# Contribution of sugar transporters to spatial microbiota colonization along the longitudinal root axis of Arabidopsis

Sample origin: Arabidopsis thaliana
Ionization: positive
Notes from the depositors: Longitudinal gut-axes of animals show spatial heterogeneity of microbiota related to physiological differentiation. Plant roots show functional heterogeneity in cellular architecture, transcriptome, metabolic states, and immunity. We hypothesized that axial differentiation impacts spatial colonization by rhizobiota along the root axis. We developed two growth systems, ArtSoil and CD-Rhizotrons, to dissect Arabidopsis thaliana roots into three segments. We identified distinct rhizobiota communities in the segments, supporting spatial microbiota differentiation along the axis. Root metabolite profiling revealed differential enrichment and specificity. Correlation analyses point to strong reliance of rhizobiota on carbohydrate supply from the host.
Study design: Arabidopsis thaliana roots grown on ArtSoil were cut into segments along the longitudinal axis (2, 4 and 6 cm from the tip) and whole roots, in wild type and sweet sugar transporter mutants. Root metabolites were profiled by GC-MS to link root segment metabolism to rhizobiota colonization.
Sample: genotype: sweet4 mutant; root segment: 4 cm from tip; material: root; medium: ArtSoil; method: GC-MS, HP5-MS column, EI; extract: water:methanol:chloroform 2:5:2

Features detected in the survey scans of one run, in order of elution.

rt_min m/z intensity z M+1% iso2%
16.59 157.1 7.2e3 1 17 11
16.59 139.1 3.0e3 - - -
16.59 155.0 3.1e3 - - -
16.59 97.0 2.9e3 - - -
16.59 111.0 2.1e3 - - -
16.59 229.1 2.1e3 - - -
16.64 319.1 4.9e3 1 32 17
16.65 257.2 2.4e3 1 20 -
16.68 221.0 5.0e3 - - -
16.68 295.0 2.4e3 - - -
16.69 155.0 4.5e3 - - -
16.69 97.1 3.9e3 - - -
16.70 157.1 9.9e3 1 17 8
16.70 126.0 7.1e3 - - -
16.70 139.1 5.9e3 1 11 16
16.70 229.1 3.5e3 - - -
16.70 111.1 3.2e3 - - -
16.70 83.1 2.8e3 - - -
16.70 113.0 2.1e3 - - -
16.70 231.1 2.0e3 - - -
16.70 125.1 1.8e3 - - -
16.70 247.1 1.8e3 1 28 -
16.70 143.0 2.0e3 - - -
16.75 218.0 3.7e3 - - -
16.86 157.1 7.7e3 - - -
16.86 97.1 4.2e3 - - -
16.86 155.1 3.8e3 - - -
16.86 109.1 3.5e3 - - -
16.86 150.1 3.4e3 - - -
16.86 139.1 3.1e3 - - -
16.86 68.0 2.8e3 - - -
16.86 158.0 1.8e3 - - -
16.86 123.0 1.7e3 - - -
16.86 337.2 8.2e3 1 27 -
16.86 67.0 6.6e3 - - -
16.86 81.1 6.3e3 - - -
16.86 262.2 4.0e3 1 30 -
16.86 83.1 3.5e3 - - -
16.86 82.1 3.3e3 - - -
16.86 229.1 3.2e3 - - -
16.86 136.1 2.9e3 - - -
16.86 178.1 2.7e3 - - -
16.86 111.0 2.2e3 - - -
16.86 220.2 1.8e3 - - -
16.87 96.1 4.8e3 - - -
16.87 110.1 2.7e3 - - -
16.89 98.0 2.9e3 - - -
16.89 185.0 1.8e3 - - -
16.89 264.1 1.7e3 - - -
16.89 117.0 1.1e4 - - -
16.89 339.2 8.5e3 1 32 15
16.89 129.0 7.2e3 - - -
16.89 145.0 4.5e3 - - -
16.89 84.0 2.8e3 - - -
16.89 222.1 2.6e3 - - -
16.89 199.0 1.8e3 - - -
16.90 257.0 1.7e3 - - -
16.90 116.0 1.7e3 - - -
16.90 243.0 1.8e3 - - -
16.91 314.3 9.1e3 1 33 11
16.91 337.2 3.0e3 1 30 -
16.91 135.0 3.3e3 - - -
16.91 262.2 2.1e3 - - -
16.92 95.1 6.4e3 - - -
16.92 93.0 4.9e3 - - -
16.92 108.1 4.1e3 - - -
16.92 91.0 3.9e3 - - -
16.92 107.0 3.5e3 - - -
16.92 80.0 3.4e3 - - -
16.92 121.0 3.1e3 - - -
16.92 94.0 2.7e3 - - -
16.92 136.0 2.0e3 - - -
16.96 337.2 2.5e3 - - -
16.96 143.0 1.8e3 - - -
16.97 217.1 1.1e4 - - -
16.97 364.1 4.5e3 - - -
16.97 262.1 4.2e3 - - -
16.97 189.0 3.1e3 - - -
16.97 305.1 3.0e3 - - -
16.97 393.2 2.8e3 - - -
16.97 336.1 2.3e3 - - -
16.97 202.0 2.1e3 - - -
16.97 395.1 2.0e3 1 41 21
16.97 89.0 1.8e3 - - -
16.97 394.2 3.4e3 - - -
16.97 365.1 2.5e3 - - -
16.97 221.1 2.4e3 - - -
16.97 219.0 1.7e3 - - -
16.97 172.0 1.7e3 - - -
16.99 357.2 1.3e4 1 35 13
16.99 372.1 1.9e3 - - -
17.05 163.1 2.1e3 - - -
17.05 177.0 1.9e3 - - -
17.05 171.1 1.6e4 1 20 -
17.05 67.1 1.6e4 - - -
17.05 84.1 1.4e4 - - -
17.05 241.1 1.3e4 - - -
17.05 61.0 1.2e4 1 8 7
17.05 215.1 1.1e4 - - -
17.05 105.0 1.1e4 - - -
17.05 85.1 1.1e4 - - -
17.05 327.3 1.0e4 1 28 -
17.05 112.1 9.8e3 - - -
17.05 135.1 8.3e3 1 15 28
17.05 173.1 8.0e3 - - -
17.05 121.1 6.8e3 - - -
17.05 154.1 6.1e3 - - -
17.05 125.1 6.1e3 - - -
17.05 82.1 5.4e3 - - -
17.05 223.2 5.3e3 - - -
17.05 107.1 5.3e3 - - -
17.05 68.1 4.9e3 - - -
17.05 123.1 4.7e3 - - -
17.05 86.1 4.4e3 - - -
17.05 189.0 3.8e3 - - -
17.05 139.1 3.3e3 - - -
17.05 140.1 2.4e3 - - -
17.05 88.0 2.3e3 - - -
17.05 106.0 2.2e3 - - -
17.05 325.1 1.8e3 - - -
17.05 124.0 1.7e3 - - -
17.06 271.2 1.6e4 1 24 13
17.06 72.1 1.4e4 - - -
17.06 109.1 1.3e4 - - -
17.06 188.1 1.1e4 - - -
17.06 99.0 1.1e4 - - -
17.06 89.1 1.0e4 - - -
17.06 70.1 9.9e3 - - -
17.06 199.1 7.9e3 - - -
17.06 311.2 7.1e3 1 27 -
17.06 93.1 7.0e3 - - -
17.06 229.1 7.0e3 - - -
17.06 96.1 6.8e3 - - -
17.06 213.1 6.4e3 1 19 -
17.06 285.2 6.3e3 - - -
17.06 355.3 6.2e3 - - -
17.06 115.0 6.1e3 - - -
17.06 101.0 6.0e3 - - -
17.06 174.1 5.7e3 - - -
17.06 157.0 5.6e3 - - -
17.06 283.2 5.2e3 1 27 -
17.06 269.1 4.8e3 - - -
17.06 339.2 4.5e3 - - -
17.06 113.1 4.3e3 - - -
17.06 91.0 4.0e3 - - -
17.06 87.0 3.9e3 - - -
17.06 210.1 3.8e3 - - -
17.06 110.1 3.3e3 - - -
17.06 168.1 3.2e3 - - -
17.06 153.1 3.0e3 - - -
17.06 167.1 2.7e3 - - -
17.06 237.1 2.4e3 - - -
17.06 175.0 2.2e3 - - -
17.06 266.2 2.2e3 - - -
17.06 200.1 2.2e3 - - -
17.06 286.2 2.1e3 - - -
17.06 224.1 2.0e3 - - -
17.06 158.1 1.9e3 - - -
17.06 90.0 1.8e3 - - -
17.06 216.1 3.1e3 - - -
17.08 291.1 8.2e3 - - -
17.08 292.1 2.8e3 - - -
17.09 308.0 3.5e3 - - -
17.09 333.1 1.8e3 - - -
17.09 191.0 1.6e4 1 19 20
17.09 255.1 1.0e4 - - -
17.09 305.1 5.9e3 - - -
17.09 345.1 5.8e3 - - -
17.09 225.0 4.6e3 - - -
17.09 373.1 4.1e3 1 35 28
17.09 433.2 3.6e3 1 42 24
17.09 256.1 3.2e3 - - -
17.09 151.0 1.8e3 - - -
17.10 217.1 1.0e4 - - -
17.10 422.1 1.0e4 1 40 24
17.10 398.1 1.0e4 1 32 19
17.10 369.1 9.3e3 - - -
17.10 239.0 7.3e3 1 23 -
17.10 270.1 7.3e3 - - -
17.10 318.1 6.9e3 - - -
17.10 301.1 6.7e3 - - -
17.10 370.1 5.2e3 1 39 -
17.10 407.1 4.9e3 1 34 29
17.10 394.1 4.4e3 - - -
17.10 181.0 4.1e3 - - -
17.10 169.0 3.8e3 - - -
17.10 245.1 3.8e3 - - -
17.10 497.2 3.8e3 1 43 24
17.10 142.0 3.2e3 - - -
17.10 205.1 2.9e3 - - -
17.10 306.1 2.9e3 - - -
17.10 432.2 2.9e3 - - -
17.10 589.3 2.8e3 1 34 12
17.10 319.1 2.8e3 - - -
17.10 383.1 2.7e3 1 27 23
17.10 367.1 2.5e3 1 33 -
17.10 331.1 2.5e3 - - -
17.10 280.0 2.2e3 - - -
17.10 395.1 2.1e3 - - -
17.10 190.0 2.0e3 - - -
